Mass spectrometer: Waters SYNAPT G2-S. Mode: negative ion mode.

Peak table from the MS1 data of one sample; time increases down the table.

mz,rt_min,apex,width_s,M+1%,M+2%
401.220,5.89,2.6e2,36,-,-
199.134,5.95,1.6e3,33,-,-
445.173,5.95,1.2e3,28,-,-
253.107,5.95,1.0e3,41,-,-
397.184,5.95,1.0e3,20,-,-
389.149,5.95,5.5e2,25,-,-
187.097,5.95,4.0e2,25,-,-
284.150,5.95,3.7e2,28,-,-
349.150,6.02,1.4e3,28,-,-
563.246,6.02,1.1e3,25,-,-
314.142,6.02,8.0e2,17,-,-
114.028,6.02,2.7e2,36,-,-
641.187,6.08,1.6e3,29,-,-
348.148,6.08,1.3e3,20,-,-
285.134,6.08,1.1e3,29,-,-
363.202,6.08,1.0e3,40,-,-
297.133,6.08,8.2e2,28,-,-
251.128,6.08,6.7e2,33,-,-
475.199,6.08,3.7e2,28,-,-
485.201,6.08,3.5e2,25,-,-
412.168,6.16,1.1e3,40,-,-
285.170,6.16,1.0e3,28,-,-
457.170,6.16,9.6e2,25,-,-
407.227,6.16,5.2e2,37,-,-
498.203,6.16,4.4e2,25,-,-
245.079,6.22,1.3e3,37,-,-
315.180,6.22,1.2e3,99,-,-
320.153,6.22,1.1e3,15,-,-
360.184,6.22,9.1e2,44,-,-
359.169,6.22,7.8e2,29,-,-
177.092,6.22,5.9e2,28,-,-
231.160,6.22,5.4e2,45,-,-
358.167,6.22,5.0e2,45,-,-
410.189,6.22,4.7e2,24,-,-
293.150,6.28,1.6e3,29,-,-
344.154,6.28,1.5e3,24,-,-
359.134,6.28,1.0e3,25,-,-
429.137,6.28,9.3e2,25,-,-
449.237,6.28,8.3e2,70,-,-
321.132,6.28,8.0e2,32,-,-
257.175,6.36,1.1e3,61,-,-
473.201,6.36,8.8e2,57,-,-
415.159,6.36,8.7e2,29,-,-
375.201,6.36,7.4e2,62,-,-
343.212,6.36,5.8e2,86,-,-
317.196,6.36,4.6e2,40,-,-
405.175,6.42,1.6e3,20,-,-
445.188,6.42,1.6e3,25,-,-
471.222,6.42,1.4e3,37,-,-
401.181,6.42,1.2e3,77,-,-
247.075,6.42,1.1e3,32,-,-
521.162,6.42,1.1e3,17,-,-
525.231,6.42,1.1e3,45,-,-
281.139,6.42,8.6e2,61,-,-
259.154,6.50,1.6e3,24,-,-
295.154,6.50,1.5e3,45,-,-
209.118,6.50,1.3e3,37,-,-
301.201,6.50,1.0e3,29,-,-
507.277,6.50,9.5e2,32,-,-
286.144,6.50,9.1e2,25,-,-
501.231,6.50,8.6e2,86,-,-
373.185,6.50,5.9e2,44,-,-
533.292,6.56,1.3e3,37,-,-
311.149,6.56,1.3e3,41,-,-
157.014,6.56,1.2e3,24,-,-
485.236,6.56,1.1e3,74,-,-
425.144,6.56,1.1e3,50,-,-
523.216,6.56,1.1e3,49,-,-
374.163,6.56,8.3e2,25,-,-
327.217,6.56,7.4e2,77,-,-
329.195,6.56,5.6e2,86,-,-
313.165,6.64,1.5e3,29,-,-
387.236,6.64,1.4e3,29,-,-
459.202,6.64,1.3e3,12,-,-
348.183,6.64,9.9e2,41,-,-
309.133,6.64,8.0e2,49,-,-
545.257,6.64,7.5e2,49,-,-
323.148,6.64,6.7e2,37,-,-
496.269,6.64,5.5e2,24,-,-
483.183,6.70,1.4e3,12,-,-
299.185,6.70,1.2e3,77,-,-
364.177,6.70,9.9e2,29,-,-
362.198,6.70,8.7e2,32,-,-
499.253,6.70,8.0e2,52,-,-
475.250,6.70,6.9e2,36,-,-
281.175,6.70,5.8e2,57,-,-
435.163,6.70,4.6e2,29,-,-
365.195,6.70,4.1e2,54,-,-
552.244,6.76,8.4e2,25,-,-
449.274,6.76,8.0e2,29,-,-
521.329,6.76,7.2e2,29,-,-
525.194,6.84,1.1e3,32,-,-
414.184,6.84,1.0e3,34,-,-
403.232,6.84,8.5e2,25,-,-
321.170,6.84,7.7e2,33,-,-
311.185,6.84,6.8e2,69,-,-
225.060,6.90,1.6e3,22,-,-
239.129,6.90,8.2e2,40,-,-
376.214,6.90,8.1e2,32,-,-
441.246,6.90,6.9e2,45,-,-
283.154,6.90,6.9e2,29,-,-
449.134,6.90,6.7e2,17,-,-
351.217,6.90,6.5e2,62,-,-
501.269,6.90,5.5e2,37,-,-
232.059,6.98,1.4e3,25,-,-
402.193,6.98,1.4e3,29,-,-
531.218,6.98,1.3e3,25,-,-
401.215,6.98,1.2e3,17,-,-
323.185,6.98,8.9e2,24,-,-
503.284,6.98,7.3e2,17,-,-
371.242,6.98,7.1e2,40,-,-
211.133,7.04,1.6e3,29,-,-
427.231,7.04,9.1e2,33,-,-
333.205,7.04,8.4e2,25,-,-
443.263,7.04,8.0e2,53,-,-
417.247,7.04,6.8e2,29,-,-
325.201,7.04,6.4e2,70,-,-
501.304,7.04,5.6e2,42,-,-
517.306,7.04,5.3e2,45,-,-
496.262,7.04,5.2e2,52,-,-
439.231,7.04,4.8e2,29,-,-
598.206,7.04,4.8e2,24,-,-
482.292,7.04,4.5e2,32,-,-
487.289,7.04,4.5e2,37,-,-
263.127,7.12,1.3e3,20,-,-
341.195,7.12,1.1e3,29,-,-
429.247,7.12,5.0e2,40,-,-
404.208,7.12,4.6e2,25,-,-
486.240,7.12,3.4e2,37,-,-
343.175,7.18,1.6e3,29,-,-
225.069,7.18,1.3e3,28,-,-
353.199,7.18,1.0e3,28,-,-
517.298,7.18,1.0e3,49,-,-
433.243,7.18,9.2e2,37,-,-
379.194,7.18,8.7e2,28,-,-
561.229,7.18,5.6e2,32,-,-
355.247,7.24,1.4e3,33,-,-
467.226,7.24,1.0e3,45,-,-
419.263,7.24,9.8e2,20,-,-
539.283,7.24,5.4e2,33,-,-
232.077,7.24,5.2e2,20,-,-
239.165,7.24,3.8e2,53,-,-
341.232,7.24,3.6e2,32,-,-
457.242,7.32,1.4e3,25,-,-
353.232,7.32,1.3e3,20,-,-
345.190,7.32,1.3e3,33,-,-
265.144,7.32,1.1e3,17,-,-
459.258,7.32,9.5e2,44,-,-
453.247,7.32,7.4e2,42,-,-
455.263,7.32,7.4e2,44,-,-
469.278,7.32,7.2e2,48,-,-
431.263,7.32,7.0e2,28,-,-
509.192,7.32,5.1e2,29,-,-
415.155,7.32,4.7e2,17,-,-
482.283,7.32,4.4e2,41,-,-
529.298,7.32,3.8e2,32,-,-
212.002,7.32,2.7e2,43,-,-
447.257,7.37,1.3e3,48,22,-
501.299,7.37,7.6e2,21,-,-
457.279,7.37,4.9e2,33,-,-
225.564,7.37,4.7e2,43,-,-
146.961,7.37,3.9e2,48,-,-
195.913,7.37,2.7e2,36,-,-
433.277,7.45,1.3e3,17,-,-
347.169,7.45,1.1e3,28,-,-
471.111,7.45,9.8e2,36,-,-
469.242,7.45,9.4e2,32,-,-
239.084,7.45,9.1e2,21,-,-
445.279,7.45,8.3e2,45,-,-
479.263,7.45,5.9e2,40,-,-
197.155,7.45,4.5e2,33,-,-
495.258,7.51,1.4e3,69,-,-
531.279,7.51,1.1e3,16,-,-
483.297,7.51,7.5e2,41,-,-
351.180,7.51,5.5e2,28,-,-
495.129,7.51,4.9e2,12,-,-
337.202,7.51,4.0e2,48,-,-
289.141,7.51,3.0e2,28,-,-
268.866,7.51,1.6e2,28,-,-
279.160,7.59,9.0e2,15,-,-
209.154,7.59,6.9e2,33,-,-
359.206,7.59,6.9e2,28,-,-
494.246,7.59,4.9e2,25,-,-
485.273,7.59,3.8e2,23,-,-
373.186,7.65,1.5e3,20,-,-
481.278,7.65,1.2e3,52,-,-
380.192,7.65,9.1e2,20,-,-
211.170,7.65,8.6e2,20,-,-
291.158,7.65,5.6e2,32,-,-
385.185,7.65,4.5e2,15,-,-
241.145,7.65,4.4e2,28,-,-
381.189,7.65,3.8e2,28,-,-
503.322,7.71,1.5e3,20,-,-
330.175,7.71,8.4e2,16,-,-
221.154,7.71,6.9e2,40,-,-
425.254,7.71,6.1e2,20,-,-
505.337,7.71,4.9e2,36,-,-
471.294,7.71,3.6e2,41,-,-
239.583,7.71,3.5e2,36,-,-
497.276,7.71,2.8e2,43,-,-
154.947,7.71,2.1e2,20,-,-
327.179,7.79,1.2e3,44,-,-
473.275,7.79,9.6e2,23,35,-
349.166,7.79,4.4e2,28,-,-
462.266,7.79,3.9e2,20,-,-
480.277,7.84,5.3e2,36,-,-
379.211,7.84,3.7e2,21,-,-
418.225,7.84,3.0e2,28,-,-
485.310,7.84,2.8e2,28,-,-
541.298,7.84,2.0e2,33,-,-
183.012,7.92,5.7e2,28,-,-
373.222,7.92,4.0e2,25,-,-
361.167,7.92,2.8e2,23,-,-
473.309,7.92,2.1e2,28,-,-
385.222,7.98,1.0e3,16,-,-
387.238,7.98,2.8e2,44,-,-
375.237,8.12,1.3e3,25,35,-
393.171,8.12,8.9e2,31,-,-
453.229,8.12,6.0e2,16,-,-
399.235,8.12,3.2e2,25,-,-
600.226,8.17,1.4e3,36,35,-
128.928,8.17,2.7e2,44,-,-
176.895,8.17,2.6e2,89,-,-
546.832,8.17,1.6e2,23,-,-
180.973,8.25,8.3e2,72,-,-
174.864,8.31,3.8e2,52,-,-
216.855,8.31,3.4e2,51,-,-
536.880,8.31,2.5e2,25,-,-
578.245,8.31,2.3e2,36,-,-
343.247,8.39,1.3e3,16,-,-
328.903,8.39,6.1e2,124,-,-
529.301,8.39,3.6e2,20,-,-
275.023,8.39,1.6e2,21,-,-
471.113,8.52,2.8e2,23,-,-
194.923,8.52,2.4e2,87,-,-
271.226,8.58,6.8e2,16,-,-
157.931,8.58,2.2e2,56,-,-
295.137,8.64,3.9e2,40,-,-
295.227,8.64,3.6e2,60,-,-
146.923,8.64,3.1e2,165,-,-
426.833,8.64,2.6e2,25,-,-
279.164,8.72,2.5e2,48,-,-
154.947,8.72,2.1e2,28,-,-
187.097,8.72,1.7e2,72,-,-
225.067,8.77,3.8e2,16,-,-
250.840,8.77,2.6e2,76,-,-
464.875,8.77,2.2e2,68,-,-
349.202,8.77,1.7e2,20,-,-
371.241,8.85,6.1e2,13,-,-
396.890,8.85,5.8e2,73,-,-
192.928,8.85,4.6e2,104,-,-
321.209,8.85,3.8e2,112,-,-
309.173,8.91,5.2e2,60,-,-
283.109,8.91,4.2e2,28,-,-
187.942,8.91,3.4e2,107,-,-
473.280,8.99,1.3e3,32,-,-
345.153,8.99,1.7e2,31,-,-
102.949,9.05,5.2e2,132,-,-
489.275,9.05,4.1e2,36,-,-
196.902,9.05,2.2e2,28,-,-
264.159,9.11,7.7e2,12,-,-
452.920,9.11,7.3e2,28,-,-
150.915,9.11,4.9e2,81,-,-
283.111,9.11,3.8e2,23,-,-
312.170,9.11,2.6e2,44,-,-
269.211,9.18,5.0e2,60,-,-
536.880,9.18,2.8e2,23,-,-
367.246,9.24,1.4e3,13,-,-
240.910,9.24,3.1e2,89,-,-
832.663,9.24,1.6e2,28,-,-
309.146,9.32,1.1e3,13,-,-
180.900,9.32,3.9e2,104,-,-
318.873,9.32,2.8e2,52,-,-
146.938,9.38,6.0e2,117,-,-
285.243,9.38,4.9e2,36,-,-
353.198,9.38,3.4e2,65,-,-
433.187,9.38,2.5e2,36,-,-
191.019,9.38,2.0e2,23,-,-
190.928,9.46,1.4e3,84,-,-
177.903,9.46,4.1e2,71,-,-
598.851,9.46,3.2e2,45,-,-
239.067,9.46,2.7e2,104,-,-
840.705,9.46,2.7e2,53,-,-
260.915,9.46,2.7e2,64,-,-
756.738,9.46,2.2e2,52,-,-
280.901,9.46,1.6e2,25,-,-
258.915,9.52,7.9e2,65,-,-
494.819,9.52,7.5e2,45,-,-
187.007,9.52,6.9e2,73,-,-
546.832,9.52,4.7e2,60,-,-
264.856,9.52,3.9e2,80,-,-
181.991,9.52,3.4e2,76,-,-
682.809,9.52,3.1e2,60,-,-
184.916,9.52,3.1e2,81,-,-
398.885,9.52,3.0e2,84,-,-
330.898,9.52,3.0e2,88,-,-
374.909,9.52,2.9e2,56,-,-
430.802,9.52,2.8e2,33,-,-
694.767,9.52,2.2e2,48,-,-
386.859,9.52,2.2e2,56,-,-
311.258,9.52,1.7e2,33,-,-
820.697,9.52,1.5e2,32,-,-
394.889,9.58,1.4e3,53,-,-
326.902,9.58,1.2e3,53,-,-
216.853,9.58,1.1e3,33,-,-
114.934,9.58,9.2e2,45,-,-
118.927,9.58,5.4e2,65,-,-
183.012,9.58,5.3e2,109,-,-
698.779,9.58,5.1e2,73,-,-
562.804,9.58,5.1e2,81,-,-
407.187,9.58,4.3e2,61,-,-
798.713,9.58,3.9e2,81,-,-
100.925,9.58,3.4e2,112,-,-
766.770,9.58,3.2e2,48,-,-
300.811,9.58,3.2e2,48,-,-
372.806,9.58,3.0e2,36,-,-
648.771,9.58,1.9e2,40,-,-
160.936,9.58,1.7e2,32,-,-
426.832,9.65,1.2e3,48,-,-
271.228,9.65,9.8e2,36,-,-
358.845,9.65,8.8e2,48,-,-
294.830,9.65,4.8e2,96,-,-
630.792,9.65,4.5e2,56,-,-
217.853,9.65,3.8e2,28,-,-
213.038,9.65,2.6e2,65,-,-
316.779,9.65,2.6e2,36,-,-
390.808,9.65,1.7e2,36,-,-
478.846,9.71,5.8e2,36,-,-
578.778,9.71,5.8e2,25,-,-
355.156,9.71,5.6e2,40,-,-
442.894,9.71,5.2e2,36,-,-
118.932,9.71,4.5e2,20,-,-
249.963,9.71,4.2e2,36,-,-
181.071,9.71,3.9e2,48,-,-
546.836,9.71,3.8e2,48,-,-
412.862,9.71,3.1e2,36,-,-
662.739,9.71,3.1e2,60,-,-
832.659,9.71,3.0e2,32,-,-
552.779,9.71,2.5e2,45,-,-
325.273,9.71,2.5e2,33,-,-
137.024,9.71,2.4e2,56,-,-
846.707,9.71,2.3e2,68,-,-
431.191,9.79,1.4e3,48,-,-
206.898,9.79,1.2e3,84,-,-
410.860,9.79,1.1e3,52,-,-
256.846,9.79,6.2e2,40,-,-
290.859,9.79,5.9e2,64,-,-
500.840,9.79,4.6e2,36,-,-
730.727,9.79,4.6e2,40,-,-
614.822,9.79,4.1e2,76,-,-
374.810,9.79,3.9e2,73,-,-
656.881,9.79,3.5e2,61,-,-
348.816,9.79,3.4e2,32,-,-
578.868,9.79,3.3e2,48,-,-
814.684,9.79,3.0e2,112,-,-
484.792,9.79,3.0e2,52,-,-
165.041,9.79,2.7e2,28,-,-
537.883,9.79,2.7e2,28,-,-
688.749,9.79,2.6e2,52,-,-
296.890,9.79,2.2e2,36,-,-
746.709,9.79,2.2e2,28,-,-
845.748,9.79,2.2e2,35,-,-
138.910,9.79,1.9e2,33,-,-
780.738,9.79,1.8e2,25,-,-
474.834,9.79,1.7e2,23,-,-
222.840,9.85,1.1e3,56,-,-
588.894,9.85,7.3e2,48,-,-
341.142,9.85,6.7e2,16,-,-
199.851,9.85,6.5e2,48,-,-
377.272,9.85,6.3e2,68,-,-
510.880,9.85,6.2e2,56,-,-
542.826,9.85,6.0e2,63,-,-
374.815,9.85,5.4e2,96,-,-
830.749,9.85,4.6e2,56,-,-
341.195,9.85,4.4e2,60,-,-
526.767,9.85,4.4e2,33,-,-
788.768,9.85,4.1e2,40,-,-
343.871,9.85,4.1e2,28,-,-
433.193,9.85,3.6e2,40,-,-
198.864,9.85,3.5e2,73,-,-
307.822,9.85,3.4e2,43,-,-
272.888,9.85,3.4e2,21,-,-
462.878,9.85,2.4e2,48,-,-
401.912,9.85,2.4e2,33,-,-
554.855,9.85,2.3e2,32,-,-
307.194,9.93,1.1e3,41,-,-
568.831,9.93,7.5e2,28,-,-
312.835,9.93,5.2e2,63,34,-
239.835,9.93,4.9e2,48,-,-
782.739,9.93,4.9e2,69,-,-
113.989,9.93,4.6e2,53,-,-
720.780,9.93,4.1e2,36,-,-
808.829,9.93,3.5e2,108,-,-
814.693,9.93,3.3e2,33,-,-
254.811,9.93,2.6e2,36,-,-
764.758,9.93,2.6e2,40,-,-
834.753,9.93,2.5e2,76,-,-
568.747,9.93,2.0e2,40,-,-
844.707,9.93,1.9e2,23,-,-
442.806,9.99,6.9e2,33,-,-
